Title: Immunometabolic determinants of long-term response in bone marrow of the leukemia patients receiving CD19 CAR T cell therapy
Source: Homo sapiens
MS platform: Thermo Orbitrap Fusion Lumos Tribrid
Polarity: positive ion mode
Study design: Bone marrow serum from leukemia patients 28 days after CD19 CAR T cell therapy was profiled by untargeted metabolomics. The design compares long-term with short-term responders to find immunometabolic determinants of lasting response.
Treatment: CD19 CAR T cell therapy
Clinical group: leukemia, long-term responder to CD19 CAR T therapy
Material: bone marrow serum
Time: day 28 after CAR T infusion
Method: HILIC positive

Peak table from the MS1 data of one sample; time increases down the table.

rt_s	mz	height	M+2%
589	348.0390	3.4e5	33
589	206.0274	3.0e5	-
589	203.0066	2.9e5	-
589	246.0294	2.2e5	-
589	296.9893	2.0e5	-
589	317.0131	1.7e5	-
590	301.9825	7.0e5	-
590	309.0102	4.4e5	-
590	225.0722	2.0e5	-
590	450.0259	1.9e5	-
590	183.0115	1.7e5	-
590	82.0137	1.7e5	-
590	299.9865	1.6e6	-
590	143.0357	1.4e6	-
590	345.0172	5.6e5	-
590	279.0500	3.7e5	-
590	165.0428	3.2e5	-
590	161.0296	2.2e5	-
590	178.2906	2.0e5	-
591	160.0455	7.6e5	-
591	125.1073	4.9e5	-
591	165.0446	2.7e5	-
591	268.0490	8.6e5	-
591	409.0094	8.1e5	-
591	165.0010	7.6e5	-
591	410.0108	3.7e5	-
591	411.0075	3.5e5	-
591	389.0155	2.4e5	-
592	245.0329	1.8e5	-
592	300.0243	1.8e5	-
592	303.9796	1.7e5	-
593	126.1365	9.9e5	-
593	139.9879	7.6e5	-
593	308.0246	2.6e5	-
594	266.9978	6.7e5	-
595	247.0041	8.6e5	-
595	222.0014	5.5e5	-
595	165.0585	4.6e5	-
595	125.1073	4.4e5	-
595	349.0007	3.3e5	-
595	165.0593	3.2e5	-
595	285.0084	3.1e5	-
597	275.0250	3.3e5	-
598	80.1310	6.4e5	-
598	340.9628	2.7e5	-
598	297.9864	2.2e5	-
601	126.0913	3.4e5	-
602	196.0040	4.2e5	-
602	118.0863	3.2e5	-
603	154.9774	8.9e5	-
603	156.0768	6.5e5	-
608	80.1310	6.6e5	-
609	126.1365	9.2e5	-
612	322.9904	2.4e5	-
613	282.0138	7.7e5	-
613	126.1365	9.4e5	-
615	297.9914	1.2e6	-
615	141.0052	5.3e5	-
615	256.9647	4.8e5	-
618	141.0052	5.2e5	-
623	202.9942	3.6e5	-
625	141.9834	4.3e5	-
625	126.0914	4.0e5	-
627	125.1074	5.9e5	-
628	139.9880	1.1e6	-
629	157.9747	1.7e6	-
629	177.9808	1.8e5	-
630	126.1365	8.9e5	-
630	125.1074	6.0e5	-
632	175.0013	3.7e5	-
633	159.9701	6.5e5	-
633	125.1073	6.1e5	-
633	202.0001	2.7e5	-
633	175.9853	4.4e5	-
636	126.1365	9.3e5	-
636	118.0863	4.1e5	-
636	126.0914	3.8e5	-
637	123.0553	2.0e5	-
641	126.1365	9.1e5	-
642	104.9923	6.6e5	-
642	280.9544	4.7e5	-
642	282.9499	1.7e5	-
645	151.0965	1.8e6	-
645	126.1365	8.6e5	-
647	141.0053	5.1e5	-
647	163.9685	4.8e5	-
647	204.9948	3.0e5	-
647	165.9654	2.9e5	-
648	125.1074	6.1e5	-
648	167.9642	1.8e5	-
650	237.9789	1.9e5	-
651	141.0052	5.1e5	-
653	141.0052	6.1e5	-
653	125.1074	7.2e5	-
656	199.9990	3.0e5	-
657	218.9844	2.5e5	-
657	140.0068	2.3e5	-
658	222.0052	2.8e5	-
660	198.9893	3.2e5	-
662	315.9641	5.5e5	-
662	143.9948	3.7e5	-
662	177.0072	2.2e5	-
662	262.9817	1.3e6	-
662	256.9647	8.9e5	-
663	274.9753	2.6e5	-
663	317.9595	2.1e5	-
663	185.0215	2.0e5	-
663	125.1074	6.1e5	-
665	97.9913	8.4e5	-
665	420.9710	2.4e5	-
665	356.9406	2.4e5	-
665	158.9965	4.3e5	-
665	199.0391	3.1e5	-
665	139.0180	3.0e5	-
665	158.9725	2.4e5	-
665	218.0338	2.2e5	-
665	140.0073	2.2e5	-
665	316.0019	1.9e5	-
666	97.9913	8.0e5	-
667	182.0319	5.6e5	-
668	338.9677	1.1e6	-
668	98.9753	1.1e6	-
668	112.9784	3.5e5	-
668	154.0051	2.9e5	-
668	354.9403	1.8e5	-
668	116.9859	1.8e5	-
668	313.9638	2.7e5	-
668	344.9847	2.2e5	-
669	139.9881	8.3e5	-
671	151.0966	2.0e6	-
671	201.0264	2.7e5	-
671	272.9370	1.7e5	-
673	125.1073	6.6e5	-
674	163.1329	1.8e5	-
677	126.1365	8.5e5	-
678	140.0081	1.8e5	-
678	125.1074	6.8e5	-
678	126.0914	4.2e5	-
678	371.3157	2.9e5	-
682	126.1365	9.2e5	-
682	223.1178	5.2e5	-
682	168.1231	4.0e5	-
682	284.1706	2.4e5	-
682	152.0999	1.9e5	-
684	141.0052	5.5e5	-
685	89.0597	4.7e5	-
685	196.1262	3.8e5	-
685	125.1074	7.8e5	-
685	74.0964	7.5e5	-
685	236.1840	6.0e5	-
685	245.0998	3.6e5	-
685	201.0734	2.8e5	-
685	233.0787	1.8e5	-
686	239.1491	8.2e5	-
686	391.2845	2.4e5	-
686	196.1181	1.9e5	-
687	80.1310	5.8e5	-
688	139.9880	7.4e5	-
688	305.9672	1.7e5	-
688	141.0052	4.8e5	-
688	126.0913	3.8e5	-
689	197.0009	9.9e5	-
689	196.9510	2.7e5	-
689	131.0703	2.0e5	-
691	126.1365	8.2e5	-
691	125.1073	7.5e5	-
691	74.0964	7.3e5	-
691	139.9880	6.1e5	-
691	218.1082	2.1e5	-
691	96.0444	1.7e5	-
692	179.0916	1.9e5	-
692	240.1444	3.5e5	-
694	126.1365	9.0e5	-
694	247.2269	2.0e5	-
695	309.9923	1.7e5	-
696	261.2426	2.6e5	-
696	173.9849	2.4e5	-
697	291.2533	1.1e6	-
697	125.1073	8.4e5	-
697	308.2798	8.4e5	-
697	269.2095	2.2e5	-
697	215.0891	1.9e5	-
698	227.2007	2.5e5	-
698	256.1756	2.1e5	-
699	104.9923	6.7e5	-
699	166.1074	1.7e5	-
699	278.9543	1.7e5	-
700	133.0859	2.9e5	-
701	283.2247	2.7e5	-
701	175.0966	2.1e5	-
701	73.0284	1.8e5	-
701	126.1365	8.2e5	-
701	89.0597	4.9e5	-
701	186.9954	2.9e5	-
701	149.0598	2.5e5	-
702	319.2845	2.5e5	-
702	268.1393	1.9e5	-
702	336.3110	2.6e5	-
702	149.0234	2.0e5	-
703	355.2456	1.8e5	-
703	341.2663	2.0e5	-
705	124.0870	3.5e5	-
705	274.2742	2.6e5	-
705	87.0441	2.4e5	-
707	126.1364	8.4e5	-
711	130.1590	3.2e5	-
716	126.1365	8.0e5	-
719	98.9753	2.2e5	-
725	178.2885	2.5e5	-
726	663.4535	7.5e5	-
726	680.4798	2.8e5	-
728	279.0934	5.1e5	-
728	537.3946	1.9e5	-
738	236.9983	3.6e5	-
738	124.0869	3.2e5	-
738	241.0234	4.1e5	-
738	142.9481	1.8e5	-
739	126.1365	7.5e5	-
739	104.9923	3.9e5	-
741	74.0964	6.9e5	-
741	124.0869	3.3e5	-
742	81.0447	3.2e5	-
746	83.0604	5.4e5	-
747	74.0964	6.9e5	-
748	126.1365	7.4e5	-
751	74.0964	7.3e5	-
754	126.1364	7.4e5	-
758	83.0603	6.4e5	-
758	74.0964	8.2e5	-
758	124.0869	4.1e5	-
760	83.0603	5.5e5	-
761	126.1364	7.2e5	-
762	80.1310	5.0e5	-
766	74.0964	8.6e5	-
766	83.0604	6.0e5	-
768	83.0603	6.6e5	-
770	126.1364	6.8e5	-
773	126.1364	7.3e5	-
773	408.3085	2.1e5	-
774	114.0913	3.3e5	-
775	162.9070	4.2e5	-
777	186.9952	1.8e5	-
778	83.0603	6.3e5	-
779	124.0869	4.9e5	-
780	83.0603	6.4e5	-
782	74.0964	9.1e5	-
782	126.1364	7.0e5	-
782	178.2880	2.0e5	-
783	83.0603	7.1e5	-
785	80.1310	5.3e5	-
785	104.1070	3.7e5	-
785	186.9952	2.4e5	-
786	126.1364	7.1e5	-
786	83.0603	6.5e5	-
787	122.0964	3.5e5	-
789	126.1364	7.7e5	-
791	83.0603	7.8e5	-
793	114.0913	3.5e5	-
795	186.9952	1.8e5	-
796	124.0869	5.6e5	-
798	126.1364	7.2e5	-
800	104.1070	4.0e5	-
801	126.1364	7.4e5	-
803	126.1364	6.5e5	-
804	83.0603	7.8e5	-
805	122.0964	4.3e5	-
807	266.1728	3.3e5	-
808	124.0869	6.1e5	-
809	126.1364	7.0e5	-
811	74.0964	1.1e6	-
813	124.0869	5.9e5	-
814	104.1070	5.4e5	-
814	186.9953	2.0e5	-
816	74.0964	1.0e6	-
816	83.0604	9.2e5	-
816	124.0869	6.3e5	-
816	81.0447	4.3e5	-
816	114.0913	3.9e5	-
818	122.0964	4.0e5	-
819	126.1364	6.8e5	-
821	253.0206	1.8e5	-
821	124.0869	6.2e5	-
825	83.0603	8.7e5	-
825	124.0869	6.6e5	-
825	178.2885	2.3e5	-
825	74.0964	1.1e6	-
829	126.1364	6.7e5	-
830	114.0913	5.3e5	-
832	83.0603	9.6e5	-
832	104.1070	6.1e5	-
832	186.9952	2.0e5	-
835	122.0964	4.9e5	-
835	83.0603	9.0e5	-
836	104.1069	5.2e5	-
838	122.0964	4.7e5	-
839	124.0869	7.4e5	-
841	114.0913	4.8e5	-
844	126.1364	6.3e5	-
846	125.1073	1.7e6	-
846	83.0603	1.0e6	-
846	124.0869	1.3e6	-
846	81.0447	4.6e5	-
848	104.1069	5.7e5	-
849	83.0603	1.0e6	-
849	126.1364	5.9e5	-
850	122.0964	4.9e5	-
852	104.1070	7.9e5	-
852	178.2880	1.7e5	-
852	83.0603	1.0e6	-
855	83.0604	1.1e6	-
856	126.1364	5.8e5	-
859	83.0603	1.1e6	-
859	178.2891	2.2e5	-
859	122.0964	5.8e5	-
860	83.0604	1.1e6	-
860	124.0869	9.0e5	-
861	104.1070	7.6e5	-
861	86.0964	3.6e5	-
862	126.1364	5.9e5	-
864	83.0603	1.0e6	-
864	124.0869	7.7e5	-
864	114.0913	4.7e5	-
865	178.2886	2.5e5	-
866	74.0964	1.2e6	-
866	104.1070	7.0e5	-
866	122.0964	5.9e5	-
867	83.0603	1.1e6	-
867	81.0447	5.3e5	-
867	126.1364	6.7e5	-
871	114.0913	5.3e5	-
872	124.0869	1.5e6	-
872	83.0604	1.1e6	-
872	104.1070	1.0e6	-
872	268.9983	6.3e5	-
872	126.1364	6.0e5	-
872	122.0964	5.4e5	-
874	74.0964	1.0e6	-
878	126.1364	6.6e5	-
878	83.0604	1.1e6	-
880	104.1069	7.7e5	-
881	74.0964	1.2e6	-
883	104.1070	9.1e5	-
883	124.0869	8.8e5	-
885	95.0855	2.1e5	-
887	122.0964	7.1e5	-
888	124.0869	8.7e5	-
889	228.1959	9.5e5	-
889	226.1803	8.8e5	-
889	114.0913	7.3e5	-
892	126.1364	5.8e5	-
892	121.0648	2.7e5	-
892	118.0651	2.6e5	-
893	122.0964	7.6e5	-
894	74.0964	1.1e6	-
894	194.1175	4.5e5	-
895	399.2506	1.4e6	-
896	532.2513	1.4e6	-
896	104.1070	7.5e5	-
896	280.1366	4.5e5	-
896	97.0760	3.1e5	-
897	210.9931	1.7e6	-
897	294.1338	1.0e6	-
897	285.0944	8.5e5	-
897	377.1663	8.1e5	-
897	114.0913	6.9e5	-
897	244.1908	5.0e5	-
898	74.0964	1.1e6	-
898	266.1385	9.6e5	-
898	229.0038	7.4e5	-
898	222.1126	3.1e5	-
898	292.1182	2.1e5	-
899	125.1073	2.0e6	-
899	288.2535	1.1e6	-
899	149.0961	1.1e6	-
899	460.2035	3.6e5	-
